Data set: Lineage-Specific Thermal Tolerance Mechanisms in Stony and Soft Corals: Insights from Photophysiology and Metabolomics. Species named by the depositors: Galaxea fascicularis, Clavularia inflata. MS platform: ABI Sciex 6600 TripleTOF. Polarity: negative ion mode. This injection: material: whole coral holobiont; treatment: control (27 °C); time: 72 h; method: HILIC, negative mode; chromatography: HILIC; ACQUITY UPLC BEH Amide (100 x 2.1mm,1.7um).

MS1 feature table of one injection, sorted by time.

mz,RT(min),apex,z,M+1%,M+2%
712.5330,1.25,1.0e4,1,44,28
476.1739,1.25,7.3e3,-,-,-
273.0594,1.25,6.4e3,-,-,-
637.3292,1.25,4.1e3,-,-,-
893.6156,1.25,3.5e3,-,-,-
894.6211,1.25,3.3e3,-,-,-
258.0606,1.25,3.2e3,-,-,-
389.2278,1.25,2.5e3,-,-,-
445.1508,1.25,2.5e3,-,-,-
305.8172,1.25,1.9e3,-,-,-
206.0217,1.25,1.7e3,-,-,-
291.1947,1.26,1.9e4,1,19,-
762.4511,1.26,1.4e4,-,-,-
273.1846,1.26,8.6e3,-,-,-
920.6433,1.26,4.9e3,1,46,-
371.1906,1.26,4.5e3,-,-,-
421.1843,1.26,4.1e3,-,-,-
806.5738,1.26,3.3e3,-,-,-
295.1397,1.26,3.2e3,-,-,-
1083.5920,1.26,3.2e3,-,-,-
779.4935,1.26,2.9e3,-,-,-
770.4939,1.26,2.6e3,-,-,-
891.6005,1.26,2.3e3,-,-,-
243.1735,1.26,2.2e3,-,-,-
407.2064,1.26,2.0e3,-,-,-
319.1886,1.26,1.8e3,-,-,-
848.4406,1.28,5.2e3,1,40,-
755.4842,1.28,3.2e3,-,-,-
870.6274,1.28,3.0e3,-,-,-
896.6219,1.28,2.6e3,-,-,-
277.1120,1.28,2.5e3,-,-,-
997.5495,1.28,1.9e3,-,-,-
761.4472,1.30,2.7e4,-,-,-
379.2467,1.30,1.9e4,1,23,-
294.1364,1.30,1.5e4,-,-,-
215.0317,1.30,1.4e4,-,-,-
411.2357,1.30,1.2e4,1,17,-
428.1895,1.30,6.9e3,1,28,-
850.4570,1.30,4.2e3,-,-,-
761.0304,1.30,4.0e3,-,-,-
763.0372,1.30,3.9e3,-,-,-
745.4884,1.30,3.3e3,-,-,-
396.2025,1.30,3.1e3,-,-,-
321.1688,1.30,2.9e3,-,-,-
823.4393,1.30,2.2e3,-,-,-
435.2834,1.30,2.2e3,-,-,-
864.5781,1.30,2.0e3,-,-,-
134.8942,1.30,1.9e3,-,-,-
124.0400,1.30,1.8e3,-,-,-
324.0676,1.30,1.7e3,-,-,-
483.2615,1.30,1.6e3,-,-,-
671.5076,1.30,1.5e3,-,-,-
217.0295,1.31,5.5e3,-,-,-
876.5986,1.31,4.8e3,-,-,-
295.1445,1.31,3.1e3,-,-,-
226.0295,1.31,2.9e3,-,-,-
100.9296,1.31,2.5e3,-,-,-
843.5854,1.31,2.2e3,-,-,-
270.9758,1.32,1.2e4,-,-,-
389.1973,1.32,7.3e3,-,-,-
621.2669,1.32,5.2e3,-,-,-
392.2101,1.32,4.7e3,-,-,-
125.9283,1.32,4.0e3,-,-,-
482.2142,1.32,3.6e3,-,-,-
208.0685,1.32,3.5e3,-,-,-
207.1018,1.32,3.5e3,-,-,-
862.5994,1.32,3.4e3,-,-,-
310.2084,1.32,3.3e3,-,-,-
278.1048,1.32,2.9e3,-,-,-
735.4315,1.32,2.8e3,-,-,-
143.0705,1.32,2.7e3,-,-,-
345.1685,1.32,2.7e3,-,-,-
287.1635,1.32,2.4e3,-,-,-
98.0253,1.32,2.1e3,-,-,-
681.3503,1.32,2.0e3,-,-,-
275.0052,1.32,2.0e3,-,-,-
463.2949,1.32,1.9e3,-,-,-
225.1120,1.32,1.7e3,-,-,-
265.1083,1.33,4.3e3,-,-,-
303.1586,1.33,4.3e3,-,-,-
115.0760,1.33,3.8e3,-,-,-
820.5621,1.33,2.7e3,-,-,-
838.5635,1.33,2.3e3,-,-,-
397.2549,1.33,1.9e3,-,-,-
195.1018,1.34,6.6e3,-,-,-
121.0291,1.34,4.2e3,-,-,-
71.0138,1.34,3.7e3,-,-,-
183.0036,1.34,3.5e3,-,-,-
930.5322,1.34,2.8e3,-,-,-
143.0346,1.35,2.7e4,-,-,-
97.0292,1.35,1.1e4,-,-,-
776.5633,1.35,4.8e3,-,-,-
577.2464,1.35,2.4e3,-,-,-
61.7981,1.35,1.6e3,-,-,-
83.0137,1.35,1.6e3,-,-,-
331.1903,1.36,2.5e4,1,24,-
113.0241,1.36,2.4e4,-,-,-
747.5134,1.36,1.7e4,-,-,-
341.0831,1.36,1.1e4,-,-,-
183.1018,1.36,3.9e3,-,-,-
